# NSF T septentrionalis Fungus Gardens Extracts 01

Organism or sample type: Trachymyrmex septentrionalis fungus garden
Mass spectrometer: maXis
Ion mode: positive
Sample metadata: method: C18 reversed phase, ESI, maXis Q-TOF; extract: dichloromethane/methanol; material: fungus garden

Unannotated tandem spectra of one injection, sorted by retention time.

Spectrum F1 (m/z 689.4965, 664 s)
197.0806	5
213.0600	4
465.2414	5
575.5047	3
577.3711	26
578.3800	4
579.3911	4
659.4352	4
687.5677	5
689.4971	100

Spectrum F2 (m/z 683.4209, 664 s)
195.0630	7
221.0474	11
239.0567	36
240.0566	10
385.3215	6
479.2415	7
495.2654	8
558.2913	10
580.3570	6
683.4200	100

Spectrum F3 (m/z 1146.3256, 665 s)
299.0621	34
355.0692	100
356.0710	41
357.0696	18
359.0318	32
371.1003	73
372.1011	18
429.0876	52
430.0888	29
445.1182	22

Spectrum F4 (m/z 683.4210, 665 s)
239.0698	13
295.1137	11
353.0927	13
453.2177	21
480.2401	10
579.3663	13
605.3763	26
606.3802	11
607.3838	10
683.4217	100

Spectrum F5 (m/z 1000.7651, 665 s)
239.0944	5
289.2505	5
305.2415	5
307.2636	100
308.2672	22
309.2616	4
352.2818	4
355.0686	4
373.0812	6
996.6364	4

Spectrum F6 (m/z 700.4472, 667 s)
431.1389	14
453.2187	24
557.2814	47
558.2842	15
559.2936	13
579.3614	14
580.3576	14
605.3747	17
683.4192	100
684.4257	35

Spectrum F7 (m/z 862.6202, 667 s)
206.1521	42
215.1630	100
264.1775	54
273.2142	39
429.2796	37
465.3412	34
859.5811	42
859.6189	44
860.6353	41
862.6115	60

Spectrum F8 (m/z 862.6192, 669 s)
194.9344	26
206.1374	100
233.1700	29
235.1590	27
264.1835	35
273.2045	31
429.2827	43
519.3320	27
522.4142	27
862.6229	44

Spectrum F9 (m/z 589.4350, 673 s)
222.1862	9
236.0550	10
283.2646	34
284.2636	16
309.1224	58
409.8176	9
449.2816	100
450.2839	24
587.5452	22
589.4363	77

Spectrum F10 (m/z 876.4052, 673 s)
170.9712	9
181.0424	12
213.0186	6
255.0598	3
266.9117	13
340.9323	4
353.0981	3
617.2275	4
873.6447	100
874.6428	57

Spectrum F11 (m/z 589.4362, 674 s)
249.1230	6
283.2599	37
284.2679	9
309.1201	25
424.3256	6
449.2764	93
450.2917	26
587.4091	7
587.5331	9
589.4364	100

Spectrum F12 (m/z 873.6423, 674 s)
170.9683	7
181.0430	3
213.0172	6
266.9117	14
307.2614	8
308.2672	10
309.2684	4
340.9328	10
871.6233	3
873.6426	100

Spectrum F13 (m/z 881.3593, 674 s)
266.9166	31
301.0031	53
353.0980	100
375.0310	24
385.0912	26
449.0378	28
533.1345	84
535.1371	28
617.2321	74
619.2251	26

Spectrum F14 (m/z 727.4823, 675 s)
327.0724	1
580.3609	3
683.4203	1
684.4214	2
706.5023	5
707.5071	3
724.5152	1
724.5601	1
725.4617	1
727.4812	100

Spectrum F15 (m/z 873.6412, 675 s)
170.9743	8
181.0445	7
266.9136	14
307.2639	12
308.2643	10
309.2699	11
340.9329	7
807.5653	6
871.6183	8
873.6370	100

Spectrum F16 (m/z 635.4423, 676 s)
193.1002	3
221.2231	4
224.0642	3
243.1357	11
272.0730	4
334.3152	6
460.2190	4
606.3942	4
620.4195	16
635.4407	100

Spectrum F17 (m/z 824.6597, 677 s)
307.2633	100
308.2681	21
351.2845	5
353.2398	3
572.2677	3
579.3504	6
705.4870	5
767.5627	9
768.5640	5
821.6785	3

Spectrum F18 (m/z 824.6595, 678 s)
246.2330	3
307.2627	100
308.2634	16
309.2742	4
461.3052	3
579.3624	3
705.5038	7
767.5783	6
768.5745	5
822.0403	6

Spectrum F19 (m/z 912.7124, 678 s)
300.0582	16
305.2471	28
307.2641	100
308.2648	11
309.2785	68
331.2627	11
356.0685	12
360.0276	16
430.0912	12
431.0903	10

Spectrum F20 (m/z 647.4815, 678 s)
183.0806	23
187.0835	24
207.0816	22
211.1068	20
225.0924	100
226.0916	41
227.1051	38
251.1054	39
257.2426	19
647.4746	29

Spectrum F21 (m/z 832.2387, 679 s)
239.0948	49
281.0536	27
299.0624	57
300.0633	27
355.0678	100
356.0695	49
357.0690	22
415.0377	34
829.6158	77
830.6268	42

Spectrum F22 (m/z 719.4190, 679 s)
453.2219	20
454.2208	7
495.2639	16
551.3281	20
579.3602	57
580.3570	8
607.3898	18
705.4971	100
706.5068	24
719.4198	85

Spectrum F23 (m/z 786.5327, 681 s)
184.0756	28
495.2612	36
496.2677	9
551.3282	100
552.3288	27
607.3896	72
608.3893	22
609.3987	9
663.4554	25
664.4613	13

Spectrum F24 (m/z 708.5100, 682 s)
495.2643	63
496.2626	15
551.3245	100
552.3305	31
579.3604	13
607.3882	95
608.3968	30
663.4482	31
664.4540	9
706.5001	16

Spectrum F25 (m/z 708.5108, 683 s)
453.2198	18
495.2661	64
551.3273	100
552.3332	40
579.3591	42
607.3868	90
608.3936	39
663.4517	38
705.5026	16
706.5068	20

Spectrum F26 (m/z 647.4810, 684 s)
183.0811	24
187.0736	33
199.0751	20
211.0753	20
225.0908	100
227.1065	34
239.1080	25
251.1039	77
265.1160	21
647.4814	16

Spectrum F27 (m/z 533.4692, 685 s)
251.0574	9
281.3014	17
282.2775	100
282.3212	17
299.2982	13
309.3319	9
506.5234	8
518.4622	14
531.3879	8
531.5054	12

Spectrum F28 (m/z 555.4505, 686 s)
275.1451	13
355.0726	10
401.2732	42
402.2786	6
415.2925	58
416.2880	16
498.4347	7
519.4595	8
551.4734	7
555.4482	100

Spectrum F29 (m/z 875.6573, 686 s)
217.1058	18
233.1760	5
255.2312	5
356.0654	4
728.4773	4
763.5271	11
764.5390	5
873.0659	5
873.6437	90
875.6523	100

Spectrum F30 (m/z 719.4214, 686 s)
453.2220	17
454.2202	5
551.3342	5
579.3610	66
580.3649	11
594.3807	4
705.5020	100
706.4977	20
717.4362	4
719.4174	43

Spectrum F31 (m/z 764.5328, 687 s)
327.0736	6
453.2189	10
579.3594	46
580.3639	14
581.3629	7
645.5466	4
705.5010	100
706.5035	39
707.5072	19
727.4791	9

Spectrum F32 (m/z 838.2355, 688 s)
239.0966	47
299.0611	70
300.0606	80
301.0579	67
302.0583	45
355.0706	75
356.0686	84
357.0667	100
358.0693	47
417.0357	53

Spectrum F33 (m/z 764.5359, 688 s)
443.2623	6
453.2188	17
454.2227	9
579.3600	65
580.3631	15
705.5018	100
706.4966	27
707.5180	14
727.4792	14
762.5479	6

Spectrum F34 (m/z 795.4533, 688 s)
197.0809	6
449.3907	5
551.3367	7
555.4786	5
670.4136	11
705.4899	5
727.5115	6
728.4788	10
793.6161	8
795.4562	100

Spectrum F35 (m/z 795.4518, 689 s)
283.2675	7
377.1922	4
554.4271	5
586.5247	4
670.4100	6
686.2967	4
705.5110	4
727.4716	11
774.4886	4
795.4523	100

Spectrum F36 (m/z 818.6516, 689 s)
222.1847	7
255.1600	5
300.0660	6
577.3882	6
603.4094	6
662.5271	16
705.4924	7
706.5173	32
816.0518	8
818.6465	100

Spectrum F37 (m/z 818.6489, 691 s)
329.1801	4
464.2732	8
548.3989	7
550.3978	6
615.5115	4
662.5406	15
663.5527	9
706.5255	21
707.5329	7
818.6442	100

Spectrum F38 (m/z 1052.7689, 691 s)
307.2579	13
308.2672	10
309.2863	7
310.2820	7
312.2910	8
355.0810	7
397.3320	6
434.2122	6
1047.8076	6
1052.7587	100

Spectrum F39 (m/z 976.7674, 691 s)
283.2628	100
284.2676	18
307.2611	87
308.2681	9
333.2808	10
972.6733	26
973.6676	19
973.7357	10
974.6759	13
976.7633	9

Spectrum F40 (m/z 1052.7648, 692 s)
221.0786	12
239.1017	8
299.0686	13
307.2649	9
308.2720	11
309.2775	10
356.0636	9
429.1147	10
1048.8571	12
1052.7710	100

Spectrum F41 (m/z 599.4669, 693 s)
228.0812	7
231.0777	12
352.3710	11
518.4590	8
529.5175	8
555.4510	20
596.5244	25
597.3517	8
597.5025	11
599.4644	100

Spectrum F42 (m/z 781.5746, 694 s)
184.0750	21
299.2574	4
309.2775	8
310.2800	5
483.3020	8
539.3331	4
597.4994	14
721.4922	4
727.4808	6
781.5782	100

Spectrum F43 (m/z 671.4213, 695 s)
188.1524	4
263.0435	4
325.2098	4
337.1270	5
399.1622	4
417.1824	4
640.5503	4
669.4327	9
669.5615	5
671.4199	100

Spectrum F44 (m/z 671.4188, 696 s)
257.0974	5
337.1269	6
564.4277	5
580.3489	6
582.3763	5
630.4690	5
651.4337	9
651.4711	5
669.4166	5
671.4193	100

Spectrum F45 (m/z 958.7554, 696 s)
307.2643	77
308.2661	32
309.2775	100
310.2816	21
901.7298	47
902.7326	27
903.7377	22
904.7357	8
956.7208	6
958.7680	17

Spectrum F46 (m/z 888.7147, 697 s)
281.2473	52
282.2504	12
283.2628	100
284.2643	29
307.2610	38
308.2640	21
309.2736	36
310.2827	18
885.6498	28
886.6589	24

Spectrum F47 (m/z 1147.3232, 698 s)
299.0635	24
355.0698	100
356.0717	34
357.0728	26
359.0272	23
371.0996	73
372.1069	32
429.0906	70
431.0854	21
445.1178	26

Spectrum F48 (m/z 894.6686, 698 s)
283.2614	8
284.2610	5
308.2737	4
325.3115	3
478.9454	3
599.4937	6
617.7825	4
706.5038	5
892.3409	3
894.6711	100

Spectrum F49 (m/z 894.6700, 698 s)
188.1423	3
283.2628	6
284.2637	4
285.2708	5
307.2649	5
308.2725	7
395.1368	3
463.2731	3
599.5011	5
894.6740	100

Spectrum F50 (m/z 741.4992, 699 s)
331.2535	7
368.3774	7
369.3568	7
534.5042	10
554.0142	8
573.4328	8
601.3469	8
715.5460	11
739.4902	8
741.4931	100

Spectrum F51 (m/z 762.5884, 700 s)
184.0713	28
453.2109	20
494.3551	28
579.3575	48
606.4657	23
650.4510	30
705.5099	57
706.5065	55
706.6322	27
762.5956	100

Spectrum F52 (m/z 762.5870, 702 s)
184.0743	69
273.1800	14
311.1395	15
324.1471	14
492.3307	18
494.3463	13
606.4766	14
651.4565	14
705.5068	47
762.5865	100

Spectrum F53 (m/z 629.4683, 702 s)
285.0126	56
349.1505	80
390.2744	37
447.2886	41
489.3242	70
490.3122	100
507.3306	32
554.1776	40
613.3940	35
627.5716	34

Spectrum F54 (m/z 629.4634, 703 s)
225.0512	7
286.0211	7
293.0830	6
349.1504	10
355.0737	13
462.3826	8
489.3093	43
490.3232	12
627.5674	7
629.4630	100

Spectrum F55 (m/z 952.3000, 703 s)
223.1519	4
237.0791	100
238.0766	19
239.0753	11
266.9973	6
312.0984	5
459.1480	5
478.3011	5
664.4739	8
948.6826	5

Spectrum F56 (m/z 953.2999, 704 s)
223.0633	4
237.0798	100
238.0804	16
239.0768	9
307.2629	6
309.2808	4
311.0956	14
312.0961	4
313.0925	4
459.1328	4

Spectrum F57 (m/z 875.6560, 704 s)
187.1447	3
307.2672	7
308.2648	5
309.2779	2
310.2851	3
311.2881	3
729.9738	3
761.4906	2
873.6327	5
875.6547	100

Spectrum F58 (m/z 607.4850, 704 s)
177.1250	8
215.0459	100
271.1036	77
272.1133	22
289.1158	10
290.1319	11
503.2997	8
569.4882	9
574.5529	7
604.4515	11

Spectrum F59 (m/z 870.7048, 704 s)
184.0761	4
238.0743	6
307.2636	69
308.2715	9
309.2780	100
310.2835	15
807.5847	3
809.4653	4
868.6404	4
868.6990	3

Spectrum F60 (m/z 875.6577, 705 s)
307.2628	6
308.2646	5
309.2776	6
310.2797	8
311.2862	2
873.6479	1
875.6579	100
